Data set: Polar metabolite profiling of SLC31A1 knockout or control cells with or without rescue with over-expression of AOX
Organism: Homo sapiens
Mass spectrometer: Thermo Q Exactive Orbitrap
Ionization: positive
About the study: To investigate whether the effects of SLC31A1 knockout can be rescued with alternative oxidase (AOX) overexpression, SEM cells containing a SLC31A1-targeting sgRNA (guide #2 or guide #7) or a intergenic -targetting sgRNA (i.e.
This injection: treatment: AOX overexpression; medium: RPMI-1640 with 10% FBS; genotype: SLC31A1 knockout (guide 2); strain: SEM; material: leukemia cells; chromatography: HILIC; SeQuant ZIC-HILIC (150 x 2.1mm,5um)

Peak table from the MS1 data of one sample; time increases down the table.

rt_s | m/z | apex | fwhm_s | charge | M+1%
694 | 590.088 | 9.7e4 | 11 | - | -
694 | 495.095 | 9.5e4 | 15 | - | -
694 | 184.108 | 5.9e4 | 84 | - | -
694 | 404.117 | 4.4e4 | 18 | - | -
694 | 207.109 | 4.2e4 | 17 | - | -
694 | 344.058 | 3.4e4 | 11 | - | -
694 | 167.107 | 3.3e4 | 126 | - | -
694 | 512.124 | 3.2e4 | 69 | - | -
694 | 259.093 | 2.9e4 | 11 | - | -
694 | 256.176 | 2.6e4 | 17 | - | -
694 | 457.057 | 2.6e4 | 6 | - | -
694 | 191.164 | 2.4e4 | 18 | - | -
696 | 409.097 | 2.5e5 | 60 | 1 | 18
696 | 613.154 | 2.2e5 | 15 | 1 | 28
696 | 454.096 | 2.1e5 | 12 | - | -
696 | 376.086 | 1.6e5 | 20 | - | -
696 | 359.059 | 1.4e5 | 55 | - | -
696 | 449.090 | 1.3e5 | 70 | - | -
696 | 490.140 | 1.1e5 | 37 | - | -
696 | 618.194 | 8.0e4 | 31 | - | -
696 | 349.075 | 7.4e4 | 143 | - | -
696 | 117.114 | 5.0e4 | 21 | - | -
696 | 988.309 | 4.1e4 | 38 | - | -
696 | 572.144 | 4.0e4 | 93 | - | -
697 | 616.158 | 4.5e4 | 17 | - | -
697 | 641.145 | 4.3e4 | 11 | - | -
699 | 263.087 | 2.3e5 | 15 | - | -
699 | 343.065 | 7.0e4 | 25 | - | -
699 | 97.027 | 5.5e4 | 17 | - | -
699 | 830.588 | 4.8e4 | 17 | - | -
699 | 140.126 | 3.0e4 | 21 | - | -
699 | 160.133 | 3.0e4 | 159 | - | -
699 | 392.091 | 2.7e4 | 11 | - | -
700 | 340.123 | 1.4e5 | 12 | - | -
700 | 332.974 | 4.8e4 | 23 | - | -
700 | 215.081 | 4.7e4 | 11 | - | -
700 | 630.147 | 4.2e4 | 17 | - | -
702 | 249.072 | 1.4e5 | 14 | - | -
702 | 245.077 | 1.0e5 | 15 | - | -
702 | 142.939 | 4.6e4 | 12 | - | -
702 | 475.083 | 3.1e4 | 26 | - | -
702 | 188.129 | 2.8e4 | 368 | - | -
702 | 680.474 | 2.5e4 | 11 | - | -
702 | 542.116 | 2.4e4 | 8 | - | -
703 | 411.112 | 2.9e5 | 23 | 1 | 11
703 | 312.092 | 2.8e5 | 17 | 1 | 11
703 | 486.108 | 1.6e5 | 15 | 1 | 19
703 | 183.029 | 1.3e5 | 17 | - | -
703 | 277.055 | 1.0e5 | 15 | - | -
703 | 337.076 | 8.4e4 | 100 | - | -
703 | 532.132 | 8.1e4 | 28 | - | -
703 | 208.093 | 7.8e4 | 40 | - | -
703 | 97.028 | 6.8e4 | 20 | - | -
703 | 302.050 | 5.9e4 | 38 | - | -
703 | 491.064 | 4.1e4 | 28 | - | -
703 | 514.121 | 4.0e4 | 44 | - | -
703 | 333.021 | 3.6e4 | 15 | - | -
703 | 397.097 | 3.4e4 | 20 | - | -
703 | 536.125 | 2.6e4 | 12 | - | -
703 | 310.992 | 2.5e4 | 11 | - | -
705 | 164.103 | 3.5e5 | 54 | - | -
705 | 547.973 | 1.5e5 | 18 | 1 | 23
705 | 389.032 | 1.1e5 | 28 | - | -
705 | 280.066 | 5.1e4 | 12 | - | -
705 | 370.077 | 4.4e4 | 35 | - | -
705 | 142.123 | 2.8e4 | 17 | - | -
705 | 716.978 | 2.7e4 | 8 | - | -
705 | 460.203 | 2.5e4 | 182 | - | -
705 | 481.081 | 2.4e4 | 11 | - | -
706 | 356.081 | 2.4e5 | 32 | - | -
706 | 506.943 | 7.8e4 | 17 | - | -
706 | 506.958 | 6.9e4 | 20 | - | -
706 | 507.026 | 5.9e4 | 15 | - | -
706 | 523.972 | 4.0e4 | 20 | - | -
706 | 705.790 | 3.7e4 | 18 | - | -
708 | 466.012 | 3.3e5 | 20 | 1 | 12
708 | 152.056 | 3.1e5 | 21 | - | -
708 | 427.108 | 6.0e4 | 51 | - | -
708 | 299.038 | 5.5e4 | 95 | - | -
708 | 401.102 | 3.5e4 | 15 | - | -
709 | 310.008 | 7.0e4 | 11 | - | -
709 | 522.009 | 4.4e4 | 18 | - | -
709 | 176.995 | 4.3e4 | 9 | - | -
709 | 887.049 | 3.8e4 | 9 | - | -
709 | 487.995 | 3.2e4 | 6 | - | -
709 | 546.131 | 3.0e4 | 35 | - | -
709 | 227.184 | 2.9e4 | 120 | - | -
711 | 370.097 | 1.2e5 | 15 | - | -
711 | 827.752 | 6.0e4 | 26 | - | -
711 | 175.181 | 4.5e4 | 58 | - | -
711 | 636.159 | 4.4e4 | 34 | - | -
711 | 830.756 | 4.2e4 | 14 | - | -
711 | 481.987 | 3.3e4 | 12 | - | -
711 | 406.058 | 3.1e4 | 21 | - | -
711 | 166.086 | 2.8e4 | 207 | - | -
712 | 297.056 | 1.8e5 | 15 | - | -
712 | 827.919 | 1.7e5 | 21 | 3 | 121
712 | 993.502 | 1.2e5 | 24 | - | -
712 | 215.016 | 8.6e4 | 12 | - | -
712 | 993.302 | 8.6e4 | 17 | - | -
712 | 315.067 | 7.6e4 | 15 | - | -
712 | 828.754 | 5.5e4 | 21 | - | -
712 | 301.066 | 4.5e4 | 18 | - | -
712 | 292.982 | 4.3e4 | 8 | - | -
712 | 152.092 | 3.7e4 | 26 | - | -
712 | 830.672 | 3.7e4 | 26 | - | -
712 | 421.097 | 3.6e4 | 24 | - | -
712 | 274.041 | 3.2e4 | 11 | - | -
712 | 236.998 | 3.2e4 | 14 | - | -
712 | 193.134 | 2.6e4 | 78 | - | -
714 | 188.176 | 2.7e5 | 67 | 1 | 11
714 | 709.786 | 2.0e5 | 41 | - | -
714 | 363.066 | 1.5e5 | 12 | 1 | 16
714 | 993.702 | 1.3e5 | 31 | - | -
714 | 993.903 | 9.9e4 | 29 | - | -
714 | 352.086 | 6.9e4 | 35 | - | -
714 | 621.314 | 5.9e4 | 43 | - | -
714 | 398.091 | 4.1e4 | 60 | - | -
714 | 507.054 | 3.9e4 | 26 | - | -
714 | 515.102 | 3.9e4 | 108 | - | -
714 | 345.050 | 3.6e4 | 14 | - | -
714 | 249.108 | 3.2e4 | 23 | - | -
714 | 348.069 | 2.8e4 | 32 | - | -
714 | 303.082 | 2.7e4 | 6 | - | -
714 | 103.058 | 2.4e4 | 11 | - | -
716 | 357.042 | 1.9e5 | 23 | - | -
716 | 710.359 | 1.4e5 | 21 | - | -
716 | 709.643 | 8.1e4 | 26 | - | -
716 | 710.502 | 7.8e4 | 17 | - | -
716 | 256.030 | 6.3e4 | 14 | - | -
716 | 160.076 | 5.7e4 | 95 | - | -
716 | 455.023 | 5.6e4 | 12 | - | -
716 | 830.505 | 4.5e4 | 18 | - | -
716 | 621.565 | 4.5e4 | 54 | - | -
716 | 482.114 | 3.6e4 | 89 | - | -
716 | 474.096 | 3.1e4 | 8 | - | -
716 | 284.991 | 2.9e4 | 14 | - | -
716 | 168.066 | 2.7e4 | 25 | - | -
716 | 333.086 | 2.5e4 | 14 | - | -
717 | 709.930 | 3.0e5 | 35 | - | -
717 | 317.049 | 2.6e5 | 32 | 1 | 12
717 | 828.086 | 1.8e5 | 35 | 3 | 95
717 | 322.992 | 1.5e5 | 15 | - | -
717 | 341.002 | 1.1e5 | 15 | - | -
717 | 516.120 | 7.2e4 | 89 | - | -
717 | 567.116 | 4.8e4 | 35 | - | -
717 | 400.968 | 4.6e4 | 12 | - | -
717 | 243.965 | 4.1e4 | 38 | - | -
717 | 521.075 | 3.9e4 | 77 | - | -
717 | 993.101 | 3.7e4 | 34 | - | -
717 | 373.016 | 3.1e4 | 12 | - | -
717 | 399.054 | 2.5e4 | 24 | - | -
719 | 618.146 | 5.6e4 | 23 | - | -
719 | 362.985 | 4.3e4 | 20 | - | -
719 | 994.305 | 4.1e4 | 14 | - | -
719 | 607.111 | 3.9e4 | 21 | - | -
719 | 420.085 | 2.8e4 | 28 | - | -
719 | 271.006 | 2.6e4 | 6 | - | -
719 | 464.101 | 2.3e4 | 18 | - | -
720 | 710.216 | 2.0e5 | 35 | - | -
720 | 606.084 | 1.2e5 | 14 | - | -
720 | 585.128 | 7.2e4 | 18 | - | -
720 | 529.082 | 6.9e4 | 32 | - | -
720 | 266.051 | 5.9e4 | 12 | - | -
720 | 994.103 | 5.7e4 | 32 | - | -
720 | 362.082 | 3.7e4 | 11 | - | -
720 | 493.059 | 2.8e4 | 37 | - | -
720 | 358.046 | 2.7e4 | 12 | - | -
722 | 710.073 | 2.7e5 | 44 | - | -
722 | 455.102 | 1.2e5 | 70 | - | -
722 | 398.995 | 8.8e4 | 20 | - | -
722 | 475.107 | 3.7e4 | 67 | - | -
722 | 320.000 | 3.3e4 | 15 | - | -
722 | 315.033 | 3.3e4 | 28 | - | -
722 | 200.165 | 2.7e4 | 296 | - | -
723 | 493.080 | 7.3e4 | 41 | - | -
723 | 269.029 | 6.1e4 | 25 | - | -
723 | 342.042 | 5.8e4 | 18 | - | -
723 | 710.645 | 4.5e4 | 35 | - | -
723 | 409.076 | 3.3e4 | 9 | - | -
723 | 523.129 | 3.0e4 | 26 | - | -
723 | 484.994 | 2.7e4 | 17 | - | -
725 | 320.060 | 1.8e5 | 17 | 1 | 13
725 | 406.097 | 1.4e5 | 23 | - | -
725 | 423.076 | 5.2e4 | 52 | - | -
725 | 646.142 | 3.2e4 | 44 | - | -
725 | 546.989 | 3.0e4 | 20 | - | -
725 | 207.018 | 2.3e4 | 9 | - | -
725 | 536.007 | 2.3e4 | 8 | - | -
726 | 488.124 | 1.6e5 | 83 | 1 | 19
726 | 383.061 | 4.6e4 | 23 | - | -
726 | 445.058 | 4.5e4 | 88 | - | -
726 | 365.050 | 4.3e4 | 18 | - | -
726 | 347.040 | 3.8e4 | 9 | - | -
726 | 433.038 | 3.2e4 | 14 | - | -
726 | 467.100 | 2.6e4 | 32 | - | -
726 | 380.118 | 2.4e4 | 29 | - | -
726 | 216.050 | 2.3e4 | 11 | - | -
728 | 399.091 | 2.9e5 | 15 | - | -
728 | 483.991 | 2.7e5 | 20 | - | -
728 | 382.077 | 2.3e5 | 15 | 1 | 16
728 | 405.043 | 2.3e5 | 18 | - | -
728 | 463.071 | 2.0e5 | 20 | 1 | 18
728 | 458.113 | 7.5e4 | 115 | - | -
728 | 404.047 | 6.3e4 | 15 | - | -
728 | 505.958 | 6.3e4 | 20 | - | -
728 | 381.081 | 6.0e4 | 17 | - | -
728 | 427.025 | 5.9e4 | 18 | - | -
728 | 387.033 | 3.6e4 | 25 | - | -
728 | 501.028 | 3.3e4 | 14 | - | -
728 | 421.018 | 3.2e4 | 8 | - | -
728 | 142.123 | 2.9e4 | 336 | - | -
728 | 397.097 | 2.8e4 | 14 | - | -
728 | 287.039 | 2.5e4 | 15 | - | -
729 | 485.053 | 1.7e5 | 18 | 1 | 20
729 | 621.439 | 6.8e4 | 28 | - | -
729 | 468.097 | 6.7e4 | 54 | - | -
729 | 386.109 | 3.0e4 | 46 | - | -
729 | 393.065 | 2.9e4 | 48 | - | -
729 | 394.096 | 2.6e4 | 29 | - | -
729 | 263.040 | 2.5e4 | 6 | - | -
731 | 306.093 | 1.6e5 | 12 | - | -
731 | 328.074 | 5.4e4 | 11 | - | -
731 | 508.129 | 4.4e4 | 31 | - | -
731 | 578.135 | 4.0e4 | 18 | - | -
731 | 539.122 | 3.4e4 | 14 | - | -
731 | 353.002 | 3.2e4 | 15 | - | -
732 | 560.124 | 5.6e4 | 15 | - | -
732 | 830.671 | 3.9e4 | 8 | - | -
732 | 430.118 | 3.0e4 | 23 | - | -
732 | 445.977 | 2.7e4 | 97 | - | -
732 | 343.026 | 2.4e4 | 8 | - | -
732 | 404.103 | 2.3e4 | 6 | - | -
734 | 423.016 | 6.7e4 | 15 | - | -
734 | 321.044 | 4.3e4 | 54 | - | -
734 | 554.132 | 3.9e4 | 94 | - | -
734 | 367.049 | 3.6e4 | 18 | - | -
734 | 582.129 | 2.6e4 | 109 | - | -
734 | 206.067 | 2.4e4 | 34 | - | -
734 | 536.125 | 2.3e4 | 22 | - | -
735 | 189.160 | 1.7e5 | 17 | - | -
735 | 143.154 | 5.2e4 | 430 | - | -
735 | 500.125 | 3.5e4 | 72 | - | -
735 | 214.180 | 3.3e4 | 275 | - | -
735 | 140.126 | 3.0e4 | 140 | - | -
735 | 537.109 | 2.3e4 | 12 | - | -
735 | 530.116 | 2.3e4 | 11 | - | -
737 | 157.170 | 5.4e4 | 121 | - | -
737 | 519.097 | 3.3e4 | 83 | - | -
737 | 380.061 | 2.3e4 | 22 | - | -
739 | 462.036 | 5.9e4 | 18 | - | -
739 | 327.032 | 3.1e4 | 26 | - | -
739 | 429.024 | 2.7e4 | 17 | - | -
740 | 397.087 | 1.3e5 | 28 | - | -
740 | 601.123 | 6.4e4 | 32 | - | -
740 | 531.098 | 3.2e4 | 88 | - | -
740 | 473.091 | 3.0e4 | 41 | - | -
740 | 566.133 | 2.5e4 | 28 | - | -
740 | 721.502 | 2.3e4 | 12 | - | -
740 | 212.212 | 2.3e4 | 26 | - | -
742 | 630.148 | 4.5e4 | 25 | - | -
742 | 396.092 | 4.1e4 | 25 | - | -
742 | 402.043 | 3.5e4 | 29 | - | -
742 | 612.136 | 3.1e4 | 65 | - | -
742 | 577.100 | 2.6e4 | 52 | - | -
742 | 617.818 | 2.4e4 | 14 | - | -
743 | 424.101 | 1.4e5 | 11 | - | -
743 | 453.087 | 9.5e4 | 34 | - | -
743 | 450.087 | 5.2e4 | 26 | - | -
743 | 511.091 | 4.1e4 | 26 | - | -
743 | 491.103 | 3.7e4 | 60 | - | -
743 | 595.112 | 3.3e4 | 43 | - | -
743 | 607.111 | 2.8e4 | 62 | - | -
743 | 623.102 | 2.7e4 | 23 | - | -
743 | 635.103 | 2.5e4 | 12 | - | -
743 | 147.055 | 2.4e4 | 284 | - | -
743 | 139.087 | 2.3e4 | 322 | - | -
745 | 498.109 | 7.6e4 | 71 | - | -
745 | 433.060 | 5.6e4 | 32 | - | -
745 | 429.063 | 3.7e4 | 40 | - | -
745 | 528.120 | 3.2e4 | 51 | - | -
745 | 541.104 | 3.0e4 | 18 | - | -
745 | 471.116 | 2.4e4 | 37 | - | -
745 | 95.060 | 2.3e4 | 164 | - | -
746 | 405.064 | 4.9e4 | 92 | - | -
746 | 409.058 | 4.1e4 | 28 | - | -
746 | 505.082 | 2.6e4 | 26 | - | -
746 | 399.054 | 2.3e4 | 74 | - | -
748 | 475.069 | 1.0e5 | 38 | - | -
748 | 473.053 | 2.4e4 | 74 | - | -
748 | 401.102 | 2.3e4 | 12 | - | -
749 | 116.071 | 2.4e5 | 28 | - | -
749 | 445.097 | 7.2e4 | 20 | - | -
749 | 191.139 | 2.8e4 | 35 | - | -
749 | 621.190 | 2.5e4 | 17 | - | -
749 | 70.065 | 2.5e4 | 42 | - | -
751 | 446.094 | 2.8e5 | 18 | 1 | 14
751 | 369.248 | 1.0e5 | 22 | - | -
751 | 463.121 | 4.7e4 | 15 | - | -
751 | 377.011 | 4.7e4 | 15 | - | -
751 | 284.197 | 3.9e4 | 132 | - | -
751 | 473.032 | 3.8e4 | 35 | - | -
751 | 732.179 | 3.6e4 | 32 | - | -
751 | 406.058 | 2.7e4 | 18 | - | -
752 | 339.055 | 3.3e5 | 15 | 1 | 13
752 | 380.081 | 8.1e4 | 18 | - | -
752 | 384.113 | 7.7e4 | 15 | - | -
752 | 451.049 | 5.9e4 | 25 | - | -
752 | 258.061 | 2.7e4 | 17 | - | -
752 | 514.121 | 2.4e4 | 23 | - | -
752 | 468.077 | 2.3e4 | 14 | - | -
754 | 408.113 | 7.6e4 | 17 | - | -
754 | 456.097 | 6.3e4 | 18 | - | -
754 | 115.087 | 5.3e4 | 22 | - | -
754 | 411.053 | 4.8e4 | 20 | - | -
754 | 830.672 | 4.8e4 | 12 | - | -
754 | 434.128 | 4.7e4 | 15 | - | -
755 | 134.101 | 3.3e4 | 22 | - | -
755 | 401.011 | 3.0e4 | 11 | - | -
757 | 363.055 | 1.6e5 | 18 | 1 | 16
757 | 549.109 | 3.9e4 | 135 | - | -
757 | 345.043 | 3.8e4 | 26 | - | -
757 | 530.116 | 3.2e4 | 22 | - | -
757 | 156.102 | 2.4e4 | 96 | - | -
757 | 499.093 | 2.4e4 | 39 | - | -
757 | 461.054 | 2.4e4 | 25 | - | -
759 | 385.037 | 9.5e4 | 17 | - | -
759 | 396.076 | 6.9e4 | 17 | - | -
759 | 377.031 | 5.9e4 | 15 | - | -
759 | 433.038 | 4.8e4 | 35 | - | -
759 | 405.027 | 4.0e4 | 15 | - | -
759 | 229.199 | 3.9e4 | 375 | - | -
759 | 250.038 | 3.5e4 | 11 | - | -
759 | 589.100 | 3.4e4 | 66 | - | -
759 | 429.086 | 3.4e4 | 31 | - | -
759 | 308.090 | 2.7e4 | 17 | - | -
760 | 386.995 | 1.0e5 | 17 | - | -
760 | 393.003 | 1.0e5 | 22 | - | -
760 | 534.131 | 9.9e4 | 31 | - | -
760 | 551.126 | 6.7e4 | 20 | - | -
760 | 598.067 | 6.3e4 | 12 | - | -
760 | 348.055 | 3.4e4 | 34 | - | -
760 | 591.116 | 2.8e4 | 34 | - | -
760 | 603.022 | 2.6e4 | 6 | - | -
760 | 256.176 | 2.6e4 | 249 | - | -
762 | 331.029 | 1.7e5 | 17 | 1 | 13
762 | 394.096 | 6.7e4 | 18 | - | -
762 | 405.008 | 5.8e4 | 14 | - | -
762 | 539.086 | 3.9e4 | 37 | - | -
762 | 540.102 | 3.3e4 | 46 | - | -
762 | 207.124 | 2.8e4 | 212 | - | -
762 | 123.081 | 2.7e4 | 148 | - | -
763 | 470.040 | 3.5e4 | 14 | - | -
763 | 239.128 | 2.8e4 | 333 | - | -
765 | 523.998 | 6.1e4 | 25 | - | -
765 | 535.093 | 3.6e4 | 45 | - | -
765 | 387.053 | 3.6e4 | 51 | - | -
765 | 369.053 | 3.4e4 | 9 | - | -
765 | 313.019 | 2.8e4 | 12 | - | -
765 | 503.103 | 2.7e4 | 45 | - | -
766 | 600.139 | 5.0e4 | 89 | - | -
766 | 416.082 | 3.6e4 | 32 | - | -
768 | 347.071 | 1.7e5 | 14 | - | -
768 | 442.084 | 2.3e4 | 9 | - | -
769 | 552.120 | 4.4e4 | 56 | - | -
769 | 557.073 | 3.1e4 | 48 | - | -
771 | 161.129 | 2.4e5 | 23 | - | -
771 | 520.105 | 1.5e5 | 17 | - | -
771 | 144.102 | 9.6e4 | 25 | - | -
771 | 368.081 | 4.0e4 | 45 | - | -
771 | 462.087 | 2.7e4 | 34 | - | -
771 | 547.093 | 2.6e4 | 72 | - | -
771 | 522.109 | 2.3e4 | 20 | - | -
772 | 186.197 | 3.1e4 | 125 | - | -
772 | 398.072 | 2.9e4 | 34 | - | -
772 | 593.096 | 2.9e4 | 25 | - | -
774 | 561.103 | 2.7e4 | 63 | - | -
776 | 556.142 | 2.9e4 | 29 | - | -
776 | 190.993 | 2.4e4 | 22 | - | -
777 | 172.982 | 8.9e4 | 19 | - | -
777 | 455.080 | 5.6e4 | 14 | - | -
777 | 988.466 | 3.9e4 | 32 | - | -
779 | 339.055 | 1.7e5 | 31 | 1 | 12
779 | 356.081 | 1.5e5 | 19 | 1 | 17
779 | 533.114 | 4.1e4 | 23 | - | -
779 | 451.071 | 2.5e4 | 109 | - | -
779 | 565.100 | 2.3e4 | 52 | - | -
780 | 377.011 | 3.4e4 | 26 | - | -
780 | 276.009 | 2.8e4 | 19 | - | -
782 | 443.094 | 4.9e4 | 28 | - | -
782 | 391.048 | 4.9e4 | 17 | - | -
782 | 573.104 | 3.6e4 | 17 | - | -
782 | 457.059 | 3.4e4 | 71 | - | -
782 | 373.037 | 3.3e4 | 48 | - | -
782 | 386.092 | 2.6e4 | 23 | - | -
783 | 988.761 | 3.0e4 | 14 | - | -
783 | 158.118 | 3.0e4 | 255 | - | -
785 | 678.124 | 3.5e4 | 12 | - | -
785 | 988.524 | 2.5e4 | 17 | - | -
786 | 234.983 | 8.6e4 | 23 | - | -
